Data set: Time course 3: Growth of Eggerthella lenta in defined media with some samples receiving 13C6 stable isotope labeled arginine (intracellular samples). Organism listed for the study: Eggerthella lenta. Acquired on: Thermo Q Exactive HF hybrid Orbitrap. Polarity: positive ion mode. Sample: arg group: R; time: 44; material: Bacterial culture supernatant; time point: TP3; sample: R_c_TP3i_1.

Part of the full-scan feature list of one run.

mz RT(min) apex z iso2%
194.118 2.03 5.5e4 - -
193.142 2.03 5.0e4 - -
214.109 2.05 3.7e5 - -
214.067 2.05 2.5e5 - -
242.011 2.05 1.2e5 - -
215.105 2.05 1.1e5 - -
196.156 2.05 1.0e5 - -
313.144 2.05 5.4e4 - -
99.969 2.05 5.1e4 - -
144.993 2.05 5.0e4 - -
342.337 2.06 9.1e4 - -
443.273 2.06 6.6e4 - -
520.333 2.07 2.7e5 1 -
214.029 2.07 1.5e5 - -
74.108 2.07 1.1e5 - -
156.954 2.07 8.1e4 - -
298.916 2.07 5.7e4 - -
214.049 2.07 4.9e4 - -
145.015 2.07 4.5e4 - -
246.243 2.07 3.8e4 - -
130.967 2.08 3.8e5 - -
176.960 2.08 3.2e5 - -
214.148 2.08 3.1e5 - -
197.980 2.08 2.9e5 - -
196.161 2.08 2.2e5 - -
203.971 2.08 1.7e5 - -
241.003 2.08 1.3e5 - -
560.328 2.08 1.3e5 - -
144.976 2.08 1.1e5 - -
275.876 2.08 1.0e5 - -
213.207 2.08 8.1e4 - -
160.949 2.08 6.7e4 - -
300.915 2.08 5.9e4 - -
302.305 2.08 4.2e4 - -
184.540 2.09 3.9e4 - -
88.076 2.10 6.1e5 - -
316.903 2.10 2.5e5 - -
157.952 2.11 4.9e4 - -
77.999 2.11 3.9e4 - -
258.886 2.12 2.2e5 - -
276.897 2.12 2.1e5 - -
297.917 2.12 1.2e5 - -
153.983 2.12 1.0e5 - -
198.979 2.12 9.6e4 - -
314.305 2.12 8.3e4 - -
233.122 2.12 6.3e4 - -
214.133 2.12 4.3e4 - -
119.072 2.12 3.6e4 - -
564.360 2.13 1.8e5 1 -
404.816 2.13 1.2e5 - -
301.913 2.13 1.2e5 - -
363.790 2.13 1.1e5 - -
337.121 2.13 3.8e4 - -
394.353 2.13 3.6e4 - -
302.269 2.14 3.3e5 1 -
198.177 2.14 2.6e5 - -
85.076 2.14 2.2e5 - -
214.116 2.14 1.1e5 - -
234.115 2.14 4.9e4 - -
465.286 2.14 4.7e4 - -
228.232 2.14 3.6e4 - -
130.098 2.14 3.5e4 - -
145.097 2.15 5.7e5 1 -
134.081 2.15 1.4e5 - -
604.354 2.15 1.1e5 - -
99.014 2.15 9.2e4 - -
90.507 2.15 4.7e4 - -
273.253 2.15 4.6e4 - -
218.091 2.15 4.1e4 - -
333.320 2.15 4.0e4 - -
106.086 2.16 6.6e4 - -
214.070 2.17 3.2e5 - -
86.060 2.17 2.2e5 - -
196.153 2.17 6.6e4 - -
140.967 2.17 5.6e4 - -
221.994 2.17 5.6e4 - -
89.107 2.17 4.1e4 - -
137.964 2.17 3.9e4 - -
196.121 2.18 4.2e4 - -
357.824 2.18 3.8e4 - -
274.274 2.18 2.3e5 - -
74.060 2.18 2.1e5 - -
177.980 2.18 5.5e4 - -
117.110 2.18 4.3e4 - -
127.123 2.18 4.3e4 - -
179.064 2.18 4.1e4 - -
277.860 2.18 4.0e4 - -
374.363 2.19 6.9e4 - -
215.035 2.19 4.0e4 - -
341.244 2.19 3.7e4 - -
198.177 2.20 2.3e5 - -
183.985 2.20 1.1e5 - -
74.085 2.20 1.0e5 - -
648.380 2.20 9.3e4 - -
196.152 2.20 8.1e4 - -
197.169 2.20 7.3e4 - -
146.988 2.20 3.9e4 - -
286.213 2.21 1.5e5 - -
214.144 2.22 2.8e5 - -
74.094 2.22 2.4e5 - -
200.972 2.22 1.4e5 - -
608.385 2.22 1.0e5 1 -
405.824 2.22 7.0e4 - -
99.969 2.22 6.2e4 - -
200.237 2.22 5.1e4 - -
214.211 2.22 4.9e4 - -
182.978 2.23 1.9e5 - -
144.989 2.25 1.3e5 - -
215.105 2.25 1.2e5 - -
124.076 2.25 1.0e5 - -
140.967 2.25 7.1e4 - -
159.973 2.25 7.0e4 - -
214.122 2.25 6.7e4 - -
214.053 2.25 5.9e4 - -
97.972 2.25 5.5e4 - -
118.069 2.25 5.0e4 - -
182.154 2.25 4.9e4 - -
167.090 2.25 4.3e4 - -
173.128 2.25 4.2e4 - -
100.078 2.25 4.2e4 - -
71.972 2.25 3.8e4 - -
178.990 2.25 3.7e4 - -
198.177 2.26 2.5e5 - -
316.321 2.26 1.0e5 - -
73.084 2.26 7.2e4 - -
182.970 2.26 6.8e4 - -
209.184 2.26 5.7e4 - -
159.027 2.26 5.1e4 - -
308.999 2.26 5.0e4 - -
330.337 2.26 3.7e4 - -
183.150 2.27 1.9e5 - -
214.119 2.27 1.1e5 - -
182.998 2.27 8.8e4 - -
182.939 2.27 7.3e4 - -
154.123 2.27 4.9e4 - -
178.035 2.27 4.5e4 - -
343.212 2.27 4.1e4 - -
304.902 2.27 3.9e4 - -
130.050 2.27 3.8e4 - -
99.014 2.28 8.0e4 - -
652.411 2.28 7.5e4 - -
140.967 2.28 6.7e4 - -
146.097 2.28 3.6e4 - -
208.181 2.29 4.1e5 - -
214.060 2.29 8.1e4 - -
346.332 2.29 7.1e4 - -
241.228 2.29 5.2e4 - -
464.723 2.29 4.9e4 - -
158.035 2.29 3.9e4 - -
214.146 2.30 2.9e5 - -
198.196 2.30 9.7e4 - -
692.406 2.30 6.7e4 - -
228.008 2.30 6.1e4 - -
198.160 2.30 5.8e4 - -
434.822 2.30 5.0e4 - -
248.863 2.30 4.9e4 - -
210.185 2.30 4.9e4 - -
223.054 2.30 3.9e4 - -
449.814 2.31 4.7e4 - -
196.178 2.32 1.9e5 - -
197.167 2.32 1.1e5 - -
400.822 2.32 6.6e4 - -
137.107 2.32 5.7e4 - -
141.102 2.32 5.4e4 - -
213.975 2.32 4.6e4 - -
183.962 2.32 4.3e4 - -
145.105 2.33 4.8e4 - -
187.017 2.33 3.7e4 - -
332.316 2.34 6.3e5 1 -
430.389 2.34 1.2e5 - -
197.168 2.35 8.1e4 - -
196.221 2.35 7.9e4 - -
113.035 2.35 5.4e4 - -
198.177 2.36 2.2e5 - -
196.206 2.36 7.3e4 - -
299.306 2.36 4.6e4 - -
288.290 2.37 4.3e5 - -
214.109 2.37 3.3e5 - -
353.911 2.37 1.8e5 - -
312.884 2.37 1.1e5 - -
89.107 2.37 4.1e4 - -
358.368 2.38 2.6e5 - -
196.156 2.38 1.1e5 - -
313.321 2.38 1.1e5 - -
198.196 2.38 8.4e4 - -
357.236 2.38 7.8e4 - -
190.090 2.38 7.5e4 - -
213.207 2.38 7.1e4 - -
214.126 2.38 5.6e4 - -
182.190 2.39 1.5e5 - -
214.051 2.39 6.4e4 - -
316.212 2.40 2.2e5 - -
183.985 2.40 1.6e5 - -
208.170 2.40 6.0e4 - -
438.379 2.40 5.4e4 - -
100.077 2.40 5.3e4 - -
212.165 2.40 4.9e4 - -
227.220 2.40 4.5e4 - -
111.055 2.40 4.3e4 - -
505.750 2.40 3.6e4 - -
74.085 2.42 1.0e5 - -
204.105 2.42 7.7e4 - -
212.118 2.42 6.5e4 - -
143.090 2.42 6.1e4 - -
97.965 2.42 4.9e4 - -
176.144 2.42 4.8e4 - -
176.960 2.42 3.6e4 - -
402.358 2.42 4.2e5 1 -
214.031 2.42 3.1e5 - -
182.975 2.42 2.2e5 - -
377.234 2.42 1.4e5 2 -
99.948 2.42 5.1e4 - -
139.993 2.42 3.9e4 - -
218.091 2.42 3.8e4 - -
237.232 2.43 5.6e4 - -
84.045 2.43 4.8e4 - -
88.968 2.43 4.0e4 - -
140.967 2.44 4.9e4 - -
89.079 2.44 4.7e4 - -
104.959 2.44 3.8e4 - -
538.723 2.45 1.1e5 - -
155.154 2.45 1.1e5 - -
127.123 2.45 3.8e4 - -
330.337 2.46 5.2e5 1 -
184.153 2.46 3.6e4 - -
270.316 2.47 1.6e5 - -
140.967 2.47 5.4e4 - -
213.197 2.47 4.7e4 - -
215.151 2.48 3.6e4 - -
399.247 2.49 1.8e5 - -
197.168 2.49 8.5e4 - -
99.969 2.49 6.5e4 - -
196.153 2.49 6.4e4 - -
98.014 2.49 5.3e4 - -
304.902 2.49 3.9e4 - -
187.981 2.49 3.6e4 - -
272.295 2.50 5.0e5 1 -
198.177 2.50 2.9e5 - -
182.977 2.50 1.9e5 - -
379.249 2.50 1.7e5 2 -
285.290 2.50 1.5e5 - -
98.071 2.50 1.5e5 - -
184.206 2.50 7.8e4 - -
146.097 2.50 4.8e4 - -
99.100 2.50 3.9e4 - -
196.161 2.51 2.4e5 - -
316.321 2.51 1.5e5 - -
196.155 2.51 9.7e4 - -
214.057 2.51 8.8e4 - -
117.074 2.51 5.3e4 - -
228.232 2.51 5.2e4 - -
449.814 2.51 4.4e4 - -
434.822 2.51 3.6e4 - -
214.149 2.52 2.8e5 - -
214.116 2.52 1.3e5 - -
196.121 2.52 4.9e4 - -
200.075 2.52 4.5e4 - -
117.960 2.53 5.4e4 - -
182.942 2.53 4.3e4 - -
214.034 2.54 2.8e5 - -
271.275 2.54 1.8e5 - -
359.819 2.54 1.7e5 - -
399.748 2.54 8.9e4 - -
140.967 2.54 6.9e4 - -
99.014 2.54 6.2e4 - -
366.798 2.54 5.9e4 - -
97.040 2.54 5.6e4 - -
190.123 2.54 5.5e4 - -
100.039 2.54 4.4e4 - -
286.274 2.54 4.2e4 - -
198.236 2.54 3.7e4 - -
180.150 2.55 1.0e5 - -
196.119 2.55 7.8e4 - -
302.269 2.55 7.2e4 - -
97.965 2.55 5.1e4 - -
300.202 2.55 4.0e4 - -
184.989 2.56 9.1e4 - -
214.977 2.56 8.6e4 - -
407.824 2.56 5.8e4 - -
183.033 2.56 4.7e4 - -
221.202 2.56 4.5e4 - -
198.134 2.56 3.9e4 - -
301.285 2.57 5.1e5 1 -
182.976 2.57 2.1e5 - -
196.179 2.57 2.0e5 - -
74.100 2.57 1.7e5 - -
74.094 2.57 1.7e5 - -
139.999 2.57 1.3e5 - -
214.060 2.57 9.3e4 - -
246.243 2.57 7.8e4 - -
197.169 2.57 7.1e4 - -
194.118 2.57 6.3e4 - -
99.969 2.57 4.9e4 - -
214.204 2.57 4.6e4 - -
197.980 2.57 4.2e4 - -
109.023 2.57 4.2e4 - -
336.311 2.57 3.6e4 - -
401.262 2.57 1.3e5 2 -
302.305 2.57 8.2e4 - -
99.055 2.57 5.2e4 - -
277.860 2.57 4.5e4 - -
167.090 2.57 4.2e4 - -
214.048 2.57 4.2e4 - -
154.086 2.57 3.7e4 - -
215.105 2.58 1.0e5 - -
198.196 2.58 9.4e4 - -
228.268 2.58 9.1e4 - -
196.219 2.58 6.1e4 - -
171.113 2.58 4.5e4 - -
90.507 2.58 4.1e4 - -
165.114 2.58 3.7e4 - -
421.260 2.59 1.5e5 2 -
97.972 2.59 7.1e4 - -
182.998 2.59 7.0e4 - -
217.098 2.59 5.6e4 - -
183.004 2.59 3.8e4 - -
221.994 2.61 5.2e4 - -
176.144 2.61 4.5e4 - -
182.154 2.61 3.8e4 - -
272.295 2.62 4.3e5 1 -
183.985 2.62 1.3e5 - -
385.379 2.62 9.2e4 - -
99.014 2.62 5.5e4 - -
181.170 2.62 4.7e4 - -
74.109 2.63 6.6e4 - -
198.079 2.63 4.1e4 - -
126.128 2.64 1.6e5 - -
212.118 2.64 9.5e4 - -
355.877 2.64 5.2e4 - -
213.974 2.64 4.8e4 - -
241.228 2.64 4.6e4 - -
93.046 2.64 4.0e4 - -
99.969 2.64 3.6e4 - -
331.916 2.67 3.9e4 - -
196.159 2.68 2.3e5 - -
214.060 2.68 1.3e5 - -
214.123 2.68 1.2e5 - -
327.337 2.68 6.2e4 - -
211.180 2.68 4.3e4 - -
462.147 2.68 3.7e4 - -
116.975 2.69 8.1e4 - -
178.975 2.69 7.5e4 - -
348.311 2.69 6.1e4 - -
223.054 2.69 4.4e4 - -
152.107 2.69 4.2e4 - -
158.969 2.69 4.0e4 - -
214.210 2.69 3.8e4 - -
201.991 2.71 6.0e5 1 -
438.835 2.71 1.5e5 - -
158.024 2.71 9.1e4 - -
214.053 2.71 8.8e4 - -
333.931 2.71 6.2e4 - -
77.999 2.71 6.0e4 - -
99.969 2.71 4.6e4 - -
440.835 2.71 4.1e4 - -
213.968 2.71 4.0e4 - -
214.145 2.71 2.5e5 - -
115.964 2.71 9.2e4 - -
99.014 2.71 6.6e4 - -
335.931 2.71 6.2e4 - -
181.134 2.71 6.1e4 - -
89.079 2.71 4.7e4 - -
443.775 2.71 4.5e4 - -
214.180 2.71 3.9e4 - -
292.904 2.72 7.1e4 - -
234.115 2.72 6.2e4 - -
80.050 2.72 4.2e4 - -
212.165 2.72 3.9e4 - -
538.760 2.72 3.6e4 - -
64.016 2.72 3.6e4 - -
423.275 2.73 5.5e4 - -
274.274 2.74 1.4e5 - -
198.177 2.75 2.1e5 - -
443.273 2.75 8.6e4 - -
272.186 2.75 4.4e4 - -
97.973 2.75 3.9e4 - -
357.348 2.76 2.9e5 1 -
182.191 2.76 1.5e5 - -
214.978 2.76 7.2e4 - -
213.207 2.76 6.7e4 - -
245.114 2.76 4.0e4 - -
300.202 2.76 4.0e4 - -
146.987 2.76 3.9e4 - -
200.237 2.77 1.7e5 - -
184.989 2.77 8.7e4 - -
198.196 2.77 7.9e4 - -
110.060 2.77 4.2e4 - -
141.989 2.78 7.0e4 - -
183.030 2.78 6.7e4 - -
196.145 2.78 5.1e4 - -
179.064 2.78 4.7e4 - -
237.232 2.78 3.9e4 - -
214.112 2.79 2.1e5 - -
183.985 2.79 1.7e5 - -
74.085 2.79 6.0e4 - -
167.090 2.79 4.7e4 - -
105.070 2.79 4.3e4 - -
318.264 2.79 4.0e4 - -
214.180 2.79 3.8e4 - -
183.033 2.80 4.7e4 - -
